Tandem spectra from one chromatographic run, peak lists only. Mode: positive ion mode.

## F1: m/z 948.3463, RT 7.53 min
553.2313 | 14 / 552.2281 | 100 / 524.2359 | 3 / 420.1135 | 4 / 419.1102 | 48 / 255.0626 | 7 / 211.0371 | 3 / 187.0369 | 3 / 165.0545 | 9

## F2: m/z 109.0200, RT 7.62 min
96.0094 | 9 / 95.0087 | 24 / 87.0041 | 100 / 86.0034 | 60 / 79.0216 | 5 / 77.9989 | 9 / 76.9983 | 15 / 67.0546 | 4 / 56.9653 | 11

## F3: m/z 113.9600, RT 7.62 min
113.9639 | 6 / 99.0063 | 5 / 96.0807 | 11 / 91.0006 | 12 / 90.9477 | 17 / 90.0006 | 11 / 80.0345 | 22 / 72.9373 | 42 / 71.0293 | 100 / 55.9349 | 10

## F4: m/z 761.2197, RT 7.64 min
420.1134 | 15 / 419.1101 | 100 / 366.1041 | 4 / 365.0998 | 27 / 350.0763 | 3 / 255.0624 | 13 / 211.0364 | 9 / 187.0364 | 9 / 165.0547 | 11

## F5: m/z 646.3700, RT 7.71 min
344.1218 | 11 / 343.1178 | 100 / 328.0938 | 16 / 304.2609 | 26 / 299.0919 | 5 / 286.2520 | 10

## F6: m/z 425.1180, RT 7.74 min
425.1157 | 23 / 398.1317 | 15 / 397.1284 | 100 / 365.1014 | 9 / 337.1068 | 15 / 235.0603 | 6 / 219.0654 | 18 / 189.0544 | 6 / 149.0597 | 11 / 81.0700 | 9

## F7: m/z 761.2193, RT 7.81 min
420.1140 | 12 / 419.1101 | 100 / 377.2129 | 4 / 376.2101 | 17 / 365.1000 | 26 / 350.0760 | 4 / 255.0624 | 11 / 211.0371 | 7 / 187.0367 | 7 / 165.0546 | 12

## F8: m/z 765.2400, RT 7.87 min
420.1138 | 13 / 419.1102 | 100 / 255.0627 | 16 / 211.0367 | 10 / 209.0209 | 15 / 187.0369 | 11 / 165.0547 | 13

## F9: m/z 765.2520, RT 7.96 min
420.1137 | 15 / 419.1103 | 100 / 369.1321 | 5 / 255.0626 | 11 / 211.0367 | 8 / 209.0210 | 28 / 187.0365 | 8 / 165.0548 | 11

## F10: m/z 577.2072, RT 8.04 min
503.1704 | 95 / 473.1573 | 98 / 472.1520 | 94 / 471.1440 | 100 / 459.1450 | 51 / 445.1291 | 37 / 428.1251 | 92 / 427.1186 | 78 / 413.1028 | 27 / 410.1141 | 54

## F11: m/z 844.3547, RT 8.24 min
585.2525 | 21 / 584.2493 | 100 / 386.1755 | 9 / 283.1323 | 11 / 265.1220 | 17 / 239.1434 | 11 / 202.0499 | 43 / 185.1324 | 13 / 148.0393 | 46 / 106.0288 | 14

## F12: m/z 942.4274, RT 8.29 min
585.2528 | 19 / 584.2496 | 100 / 318.1125 | 7 / 283.1328 | 9 / 265.1221 | 17 / 239.1433 | 9 / 202.0500 | 37 / 185.1325 | 8 / 148.0394 | 42 / 106.0287 | 12

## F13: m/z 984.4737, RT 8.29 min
585.2526 | 19 / 584.2496 | 100 / 386.1752 | 12 / 266.0815 | 15 / 265.1221 | 20 / 239.1433 | 12 / 202.0499 | 48 / 185.1326 | 15 / 148.0394 | 45 / 106.0288 | 15

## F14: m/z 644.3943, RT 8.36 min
319.2822 | 13 / 318.2791 | 100 / 300.2681 | 16

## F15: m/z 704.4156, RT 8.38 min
319.2822 | 12 / 318.2791 | 100 / 300.2681 | 17

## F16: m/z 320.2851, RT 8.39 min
320.2853 | 57 / 302.2746 | 23 / 301.2714 | 100 / 227.2200 | 4 / 171.1939 | 5 / 170.1903 | 4 / 91.0542 | 4

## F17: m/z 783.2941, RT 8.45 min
410.1296 | 11 / 409.1261 | 100 / 398.1656 | 5 / 397.1627 | 46 / 309.0736 | 3 / 225.0159 | 8 / 207.0992 | 7 / 185.1181 | 4 / 83.0493 | 14 / 55.0547 | 3

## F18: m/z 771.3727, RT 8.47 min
410.1284 | 11 / 409.1252 | 100 / 225.0158 | 8 / 207.0995 | 8 / 185.1172 | 4 / 83.0493 | 13

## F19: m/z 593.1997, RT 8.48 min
593.1998 | 100 / 560.3160 | 3 / 543.0924 | 6 / 401.2000 | 4 / 383.1958 | 3 / 317.0999 | 40 / 300.0922 | 3 / 299.0881 | 35 / 186.0295 | 4 / 114.1131 | 3

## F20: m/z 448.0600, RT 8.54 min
399.0034 | 12 / 367.9806 | 7 / 366.9773 | 62 / 356.0171 | 6 / 355.0137 | 49 / 340.9937 | 10 / 339.9903 | 100 / 338.9825 | 4 / 320.0445 | 7

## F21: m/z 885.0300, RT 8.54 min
456.0120 | 8 / 455.0089 | 86 / 454.0147 | 23 / 453.0115 | 100 / 394.9876 | 7 / 392.9904 | 9 / 385.0085 | 8

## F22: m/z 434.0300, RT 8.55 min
370.9722 | 12 / 369.9779 | 20 / 368.9746 | 47 / 358.0142 | 14 / 357.0109 | 33 / 343.9850 | 24 / 342.9910 | 37 / 341.9875 | 100 / 231.0289 | 59 / 83.0493 | 21

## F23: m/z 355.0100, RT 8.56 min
355.0138 | 100 / 340.9933 | 7 / 339.9903 | 100 / 324.9662 | 4 / 320.0445 | 18 / 313.1424 | 5 / 229.0857 | 4 / 179.0340 | 4 / 153.0185 | 5 / 137.0234 | 9

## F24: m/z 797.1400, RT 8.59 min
454.0150 | 11 / 453.0116 | 100 / 392.9904 | 9 / 385.0089 | 5 / 367.1154 | 21 / 267.0626 | 18 / 203.0703 | 6

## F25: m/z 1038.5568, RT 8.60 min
511.2690 | 4 / 494.2623 | 15 / 493.2587 | 89 / 475.2480 | 21 / 457.2371 | 5 / 262.1526 | 10 / 261.1484 | 100 / 259.1330 | 6 / 243.1380 | 6 / 227.1070 | 6

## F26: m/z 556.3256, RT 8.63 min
494.2658 | 10 / 493.2599 | 56 / 475.2479 | 29 / 440.8670 | 7 / 262.1533 | 23 / 261.1484 | 100 / 227.1067 | 9 / 153.0180 | 9 / 97.0427 | 6 / 69.0702 | 6

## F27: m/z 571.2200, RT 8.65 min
535.1973 | 7 / 295.1170 | 15 / 277.1068 | 73 / 259.0957 | 47 / 217.0497 | 30 / 193.0496 | 100 / 189.0544 | 16 / 140.0682 | 42 / 133.0284 | 7 / 125.0235 | 15

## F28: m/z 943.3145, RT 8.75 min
601.2055 | 7 / 366.1034 | 10 / 365.1001 | 100 / 350.0766 | 11 / 335.0526 | 15

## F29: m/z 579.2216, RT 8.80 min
544.2064 | 29 / 543.2017 | 100 / 471.1811 | 30 / 462.1636 | 31 / 461.1599 | 35 / 443.1924 | 26 / 431.1472 | 17 / 246.0884 | 18 / 200.0231 | 39 / 158.0124 | 31

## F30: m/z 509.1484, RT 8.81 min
315.0855 | 11 / 297.0742 | 7 / 287.0913 | 4 / 195.0652 | 24 / 193.0497 | 5 / 188.1074 | 6 / 181.0496 | 28 / 164.0426 | 5 / 163.0390 | 100 / 69.0702 | 7

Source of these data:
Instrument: Q-Exactive plus
Preparation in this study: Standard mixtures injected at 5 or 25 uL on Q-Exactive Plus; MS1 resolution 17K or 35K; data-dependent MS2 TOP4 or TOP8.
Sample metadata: dose: concentration level 1; material: NIH standard mixture; run type: standard; method: MS1 resolution 17K, TOP8
Data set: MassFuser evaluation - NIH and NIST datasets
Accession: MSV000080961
